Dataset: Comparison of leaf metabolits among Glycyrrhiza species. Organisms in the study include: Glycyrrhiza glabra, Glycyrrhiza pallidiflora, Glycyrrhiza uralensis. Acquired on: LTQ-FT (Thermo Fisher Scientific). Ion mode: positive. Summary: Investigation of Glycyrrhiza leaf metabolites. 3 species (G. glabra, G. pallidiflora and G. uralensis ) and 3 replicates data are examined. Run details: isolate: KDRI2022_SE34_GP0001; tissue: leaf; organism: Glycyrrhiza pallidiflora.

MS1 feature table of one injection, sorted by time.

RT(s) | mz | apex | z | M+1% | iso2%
1318 | 379.063 | 2.8e4 | - | - | -
1318 | 374.108 | 2.8e4 | - | - | -
1318 | 403.196 | 2.4e4 | - | - | -
1318 | 307.994 | 1.9e4 | - | - | -
1320 | 309.998 | 5.2e4 | - | - | -
1320 | 952.252 | 4.3e4 | 1 | 46 | -
1320 | 943.288 | 2.4e4 | - | - | -
1320 | 487.090 | 2.1e4 | - | - | -
1321 | 957.208 | 5.8e4 | 1 | 53 | -
1323 | 380.032 | 6.6e4 | - | - | -
1323 | 347.134 | 3.2e4 | - | - | -
1323 | 425.257 | 2.1e4 | - | - | -
1324 | 387.122 | 2.8e4 | - | - | -
1324 | 388.130 | 2.8e4 | - | - | -
1324 | 801.251 | 2.3e4 | - | - | -
1326 | 387.116 | 4.4e4 | 1 | 15 | -
1326 | 785.285 | 4.3e4 | 1 | 28 | -
1326 | 347.134 | 3.0e4 | - | - | -
1326 | 429.197 | 2.9e4 | - | - | -
1326 | 424.242 | 2.8e4 | 1 | 32 | -
1326 | 389.217 | 2.6e4 | - | - | -
1326 | 484.182 | 2.6e4 | - | - | -
1326 | 382.167 | 2.2e4 | - | - | -
1326 | 365.144 | 1.9e4 | - | - | -
1327 | 780.330 | 3.7e4 | - | - | -
1327 | 382.161 | 2.7e4 | - | - | -
1327 | 467.155 | 2.3e4 | - | - | -
1327 | 376.055 | 2.1e4 | - | - | -
1327 | 373.183 | 1.8e4 | - | - | -
1328 | 727.174 | 2.6e4 | 1 | 38 | -
1331 | 235.181 | 9.9e4 | - | - | -
1331 | 380.032 | 6.7e4 | 1 | 21 | -
1331 | 613.177 | 5.4e4 | 1 | 35 | -
1331 | 635.159 | 2.0e4 | - | - | -
1333 | 480.208 | 3.8e4 | - | - | -
1333 | 485.163 | 3.2e4 | - | - | -
1334 | 751.104 | 1.9e4 | - | - | -
1335 | 735.139 | 9.2e4 | 1 | 30 | -
1335 | 730.184 | 5.7e4 | 1 | 29 | -
1335 | 357.082 | 4.4e4 | 1 | 12 | -
1335 | 304.139 | 2.7e4 | - | - | -
1337 | 374.108 | 9.9e4 | 1 | 12 | -
1337 | 309.998 | 5.4e4 | - | - | -
1337 | 965.357 | 2.5e4 | 1 | 50 | -
1337 | 735.103 | 2.4e4 | 1 | 29 | -
1337 | 554.093 | 2.3e4 | 2 | 42 | -
1337 | 379.054 | 2.1e4 | - | - | -
1337 | 735.126 | 1.9e4 | - | - | -
1337 | 236.184 | 1.8e4 | - | - | -
1338 | 379.039 | 3.2e4 | - | - | -
1338 | 376.055 | 3.1e4 | - | - | -
1338 | 573.252 | 2.0e4 | - | - | -
1340 | 373.183 | 9.9e4 | 1 | 13 | -
1340 | 368.228 | 5.6e4 | 1 | 16 | -
1340 | 729.259 | 2.8e4 | 1 | 33 | -
1342 | 883.210 | 3.9e4 | 1 | 42 | -
1342 | 797.176 | 3.7e4 | 1 | 41 | -
1342 | 312.165 | 1.9e4 | - | - | -
1344 | 339.164 | 2.6e4 | - | - | -
1344 | 356.191 | 2.2e4 | - | - | -
1344 | 1171.272 | 1.9e4 | 1 | 68 | -
1345 | 855.235 | 1.8e4 | - | - | -
1347 | 441.101 | 2.7e4 | - | - | -
1348 | 1155.278 | 6.4e4 | 1 | 68 | -
1348 | 356.192 | 4.3e4 | - | - | -
1348 | 717.222 | 2.8e4 | - | - | -
1348 | 361.138 | 2.4e4 | - | - | -
1349 | 361.147 | 9.6e4 | 1 | 17 | -
1349 | 308.001 | 6.3e4 | - | - | -
1349 | 339.165 | 4.7e4 | - | - | -
1349 | 312.165 | 3.7e4 | - | - | -
1349 | 398.202 | 3.7e4 | - | - | -
1349 | 673.195 | 2.3e4 | 1 | 36 | -
1349 | 625.276 | 2.0e4 | - | - | -
1352 | 409.074 | 2.0e4 | - | - | -
1354 | 317.121 | 5.6e4 | - | - | -
1355 | 235.181 | 8.8e4 | - | - | -
1358 | 387.092 | 4.9e4 | 1 | 18 | -
1360 | 409.074 | 4.6e4 | 1 | 26 | -
1360 | 467.119 | 2.8e4 | - | - | -
1360 | 404.119 | 2.4e4 | - | - | -
1362 | 627.156 | 3.9e4 | 1 | 25 | -
1364 | 426.597 | 2.1e4 | - | - | -
1366 | 403.158 | 4.2e4 | 1 | 14 | -
1366 | 379.039 | 3.4e4 | - | - | -
1368 | 810.373 | 2.5e4 | - | - | -
1368 | 575.268 | 2.0e4 | - | - | -
1368 | 311.995 | 1.8e4 | - | - | -
1372 | 376.029 | 5.9e4 | - | - | -
1372 | 374.108 | 2.9e4 | - | - | -
1372 | 379.064 | 2.5e4 | - | - | -
1372 | 469.354 | 1.9e4 | - | - | -
1374 | 387.092 | 4.7e4 | - | - | -
1374 | 453.187 | 3.5e4 | 1 | 30 | -
1374 | 386.596 | 2.5e4 | 2 | 53 | -
1376 | 795.182 | 3.4e4 | 1 | 31 | -
1376 | 795.154 | 3.3e4 | 1 | 32 | -
1376 | 426.597 | 3.0e4 | - | - | -
1376 | 1181.281 | 2.2e4 | 1 | 41 | -
1376 | 386.608 | 2.0e4 | 2 | 78 | -
